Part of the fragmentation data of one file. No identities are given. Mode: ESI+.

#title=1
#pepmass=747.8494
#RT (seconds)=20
#Ion m/z	RelativeIntensity [%]
374.9833	100
528.8747	89
301.9306	18
319.9413	13
411.8325	13
510.8647	6
204.0531	5
455.8218	5
74.0600	5
400.9633	4
193.0371	4

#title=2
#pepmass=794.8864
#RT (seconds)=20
#Ion m/z	RelativeIntensity [%]
331.9410	100
386.9848	92
422.8124	35
74.0600	28
441.8038	19
439.8526	17
313.9305	17
285.9367	12
260.0782	11
438.8432	10
404.9950	10
259.0709	10
397.8168	9
541.8789	9
277.0809	9
330.9199	8
496.8468	7
368.9724	7
413.9682	7
295.0918	7
312.9477	6
259.0343	5
412.9626	5
514.8590	5
56.0498	5
540.8750	5
558.8803	5
424.8401	5

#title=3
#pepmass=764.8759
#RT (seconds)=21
#Ion m/z	RelativeIntensity [%]
374.9832	100
301.9306	59
528.8743	58
319.9410	47
411.8325	39
273.9355	22
275.9511	16
355.8431	14
193.0369	14
426.8438	11
257.9407	10
316.9166	9
176.0345	7
455.8211	7
427.8272	7
392.9942	7
158.0239	7
74.0600	6
356.9738	6
284.9285	4
300.9478	4
285.9358	4

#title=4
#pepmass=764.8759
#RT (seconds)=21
#Ion m/z	RelativeIntensity [%]
273.9356	100
257.9407	74
355.8423	46
158.0235	40
176.0341	33
301.9319	27
173.0344	25
193.0370	22
231.9253	21
245.9409	19
148.0388	18
319.9409	16
147.0312	15
275.9516	15
102.0338	12
256.9326	12
191.0445	11
164.0341	11
174.0183	10
229.9457	10
283.9212	10
381.8194	9
411.8321	6
149.0469	5
74.0596	4
185.0344	4
226.9223	4

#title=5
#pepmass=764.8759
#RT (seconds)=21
#Ion m/z	RelativeIntensity [%]
528.8745	100
374.9829	86
510.8691	8
301.9285	7
501.8869	7
400.9617	7
411.8325	6
319.9410	6
533.8788	4

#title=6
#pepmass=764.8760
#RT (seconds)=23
#Ion m/z	RelativeIntensity [%]
273.9359	100
257.9408	58
355.8425	37
158.0234	36
176.0337	36
301.9301	17
193.0378	17
173.0339	15
304.2378	15
231.9256	13
439.0764	10
148.0393	10
304.2742	9
256.9340	9
245.9405	9
272.9055	7
176.1483	7
242.9806	7
130.0286	7
191.0462	7
141.1714	7

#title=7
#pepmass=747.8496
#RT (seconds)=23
#Ion m/z	RelativeIntensity [%]
273.9354	100
257.9403	82
158.0237	56
355.8415	47
301.9322	34
176.0348	32
231.9263	28
173.0347	15
193.0366	15
245.9416	14
283.9209	13
147.0322	13
164.0344	11
102.0341	9
275.9512	9
174.0192	9
221.1045	9
229.9473	9
148.0397	9
191.0468	8

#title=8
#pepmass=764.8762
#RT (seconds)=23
#Ion m/z	RelativeIntensity [%]
528.8746	100
374.9830	84
301.9307	6
304.2593	5
510.8571	5
400.9597	4

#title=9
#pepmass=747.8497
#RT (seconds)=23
#Ion m/z	RelativeIntensity [%]
374.9828	100
528.8741	100
301.9297	22
304.2688	16
319.9400	16
304.2277	7
411.8324	6

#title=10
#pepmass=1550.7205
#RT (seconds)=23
#Ion m/z	RelativeIntensity [%]
652.7915	100
524.8792	19
451.8271	10
528.8752	6
634.7808	6
370.9900	6
374.9814	5
422.8485	4
626.7769	4

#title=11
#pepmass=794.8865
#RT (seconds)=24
#Ion m/z	RelativeIntensity [%]
285.9338	100
166.8664	87
331.9413	69
269.9399	57
304.2539	26
257.9411	25
56.9649	24
457.4610	17
74.0600	16
244.7648	15
75.0145	15
141.9915	14

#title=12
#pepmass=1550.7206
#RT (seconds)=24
#Ion m/z	RelativeIntensity [%]
422.8482	100
652.7921	49
451.8273	38
524.8801	27
297.9345	27
370.9882	22
407.8372	21
374.9833	18
253.9463	17
398.9843	13
528.8737	13
551.7478	11
342.9951	11
279.9243	11
269.9405	9
469.8370	9
423.8298	9
626.7767	9
420.8680	8
579.7404	8
396.8320	8
440.8358	8
168.0678	8
268.9583	8
301.9312	8
156.0680	7
411.8322	7
550.7572	7
185.0708	7
281.9395	7
310.9676	7
245.0915	7
319.9425	6
535.7465	6
436.8645	6
271.9561	6

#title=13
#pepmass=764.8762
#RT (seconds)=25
#Ion m/z	RelativeIntensity [%]
374.9824	100
301.9292	86
528.8725	43
304.2433	40
319.9395	35
304.2797	23
411.8288	23
381.4045	23
511.1427	22
325.3892	20
106.1095	20
329.8548	19
413.9568	18

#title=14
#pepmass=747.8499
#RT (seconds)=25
#Ion m/z	RelativeIntensity [%]
374.9833	100
319.9412	73
301.9301	72
273.9366	39
411.8344	34
193.0375	26
528.8756	25
355.8413	23
479.8352	22
87.0843	18

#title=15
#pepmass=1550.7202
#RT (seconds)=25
#Ion m/z	RelativeIntensity [%]
652.7917	100
524.8798	21
451.8271	9
528.8752	6
634.7811	6
370.9887	6
374.9834	5
422.8484	5
626.7759	4

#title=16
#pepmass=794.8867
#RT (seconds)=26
#Ion m/z	RelativeIntensity [%]
386.9847	100
652.7912	70
528.8736	69
166.8661	62
331.9412	52
541.8828	24
503.8129	23
451.8259	22
634.7767	20
524.8793	20
485.8003	19
587.7346	17
459.8215	16
441.8017	16
374.9821	13
438.8469	12
357.1423	12
332.2280	12
114.9068	12

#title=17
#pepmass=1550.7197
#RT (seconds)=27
#Ion m/z	RelativeIntensity [%]
652.7917	100
524.8798	21
451.8272	10
528.8749	7
634.7816	6
370.9885	6
626.7763	5
374.9833	5
422.8481	4

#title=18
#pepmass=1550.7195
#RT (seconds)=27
#Ion m/z	RelativeIntensity [%]
422.8481	100
169.0395	80
253.9460	51
269.9404	49
127.0415	43
155.0602	32
142.0527	24
297.9353	23
407.8375	22
159.0551	20
168.0679	20
273.9354	20
144.0443	19
252.9380	19
310.9309	19
128.0494	19
115.0416	19
241.9464	18
143.0604	18
183.0552	18
114.0339	17
257.9408	15
156.0679	15
397.8537	14
271.9572	14
251.9303	14
167.0602	14
268.9588	14
154.0284	14
279.9249	13
143.0366	13
145.0524	12
185.0708	12
171.0551	12
281.9402	11
296.9527	10

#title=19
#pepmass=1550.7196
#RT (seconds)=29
#Ion m/z	RelativeIntensity [%]
652.7916	100
524.8797	20
451.8270	9
528.8752	6
634.7807	6
370.9881	6
374.9835	5
422.8482	4
626.7762	4

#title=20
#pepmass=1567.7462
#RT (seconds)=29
#Ion m/z	RelativeIntensity [%]
422.8481	100
169.0394	60
253.9456	46
269.9413	44
127.0414	35
407.8367	23
142.0520	23
155.0608	23
297.9333	22
115.0413	22
279.9246	13
168.0673	12
241.9457	11
128.0494	11
273.9336	10
187.0494	9
167.0603	9
144.0434	9
143.0601	9
158.0229	9
281.9436	9
268.9575	8
251.9302	8
271.9551	8
397.8512	7
156.0677	7
310.9287	7
145.0514	7
185.0705	7
179.0589	7
160.0384	6
228.9379	6
133.0511	6
114.0341	6
352.9991	6
1276.3984	6

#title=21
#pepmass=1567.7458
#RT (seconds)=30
#Ion m/z	RelativeIntensity [%]
422.8485	100
652.7888	80
451.8282	48
524.8785	40
297.9359	23
407.8384	20
370.9897	18
374.9828	16
626.7703	10
398.9847	9
528.8727	8
342.9945	8
440.8341	8
469.8353	8
279.9226	7
253.9461	7
551.7567	7
301.9329	6
423.8383	6
168.0676	6
296.9531	6
420.8656	5
185.0699	5
310.9658	5
184.0636	5
269.9377	5
281.9392	5
537.1911	5
288.5354	5
216.0896	5
245.0921	5
397.8474	5
197.0712	5
243.0777	5
379.1098	4

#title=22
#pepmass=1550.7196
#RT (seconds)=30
#Ion m/z	RelativeIntensity [%]
652.7913	100
524.8796	20
451.8268	9
528.8748	7
634.7818	6
370.9882	6
626.7754	5
374.9831	5
422.8473	4

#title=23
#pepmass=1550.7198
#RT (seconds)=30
#Ion m/z	RelativeIntensity [%]
422.8483	100
169.0394	78
269.9406	47
253.9459	45
127.0415	44
155.0602	31
297.9361	27
142.0524	23
168.0679	21
407.8384	21
273.9364	20
143.0607	19
114.0337	18
310.9306	17
241.9466	17
128.0492	16
252.9381	16
183.0554	16
167.0606	15
159.0549	15
144.0443	15
115.0415	15
397.8538	15
271.9565	15
257.9403	15
279.9241	13
156.0684	12
145.0519	12
281.9440	12
143.0364	11
296.9514	11
187.0496	11
185.0709	11
355.8418	11
154.0284	11
268.9561	11

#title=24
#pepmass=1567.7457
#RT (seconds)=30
#Ion m/z	RelativeIntensity [%]
652.7915	100
524.8785	15
451.8301	8
304.2661	6
528.8751	5
370.9883	4
626.7759	4
634.7772	4

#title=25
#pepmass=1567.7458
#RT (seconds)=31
#Ion m/z	RelativeIntensity [%]
422.8477	100
652.7886	89
451.8275	45
370.9890	29
297.9347	28
524.8783	18
528.8763	14
407.8364	13
374.9846	13
579.7390	13
551.7424	11
131.8353	11
253.9467	10
213.0623	9
338.9596	9
209.4667	8
395.8362	8
121.3137	8
168.0675	7
1319.5762	7
111.7046	7

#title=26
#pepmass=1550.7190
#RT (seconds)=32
#Ion m/z	RelativeIntensity [%]
422.8479	100
652.7916	56
451.8268	36
524.8789	25
297.9352	24
407.8382	21
370.9892	18
374.9807	16
253.9456	15
551.7480	14
423.8340	14
469.8386	11
528.8713	11
310.9656	11
185.0717	10
269.9394	7
279.9255	7
626.7737	7
420.8681	7
342.9940	7
398.9833	6
550.7585	6
169.0751	6
301.9303	6
243.0757	6
281.9419	5
183.0542	5
380.8515	5
535.7472	5
579.7358	5
338.9640	5
184.0629	4
435.8345	4
468.8579	4
440.8412	4

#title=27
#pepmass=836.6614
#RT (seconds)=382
#Ion m/z	RelativeIntensity [%]
836.6550	100
582.8530	50
608.3032	22
776.4182	13
724.7429	12
590.2936	9
449.2131	6
681.7618	6
709.7606	6
431.2034	3
548.2809	3
734.3647	3

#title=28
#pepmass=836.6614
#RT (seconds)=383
#Ion m/z	RelativeIntensity [%]
836.6552	100
582.8527	49
608.3029	23
590.2932	11
724.7437	11
776.4209	11
449.2135	7
709.7534	6
681.7621	5
548.2856	5
734.3694	4
431.2026	3
818.4197	2
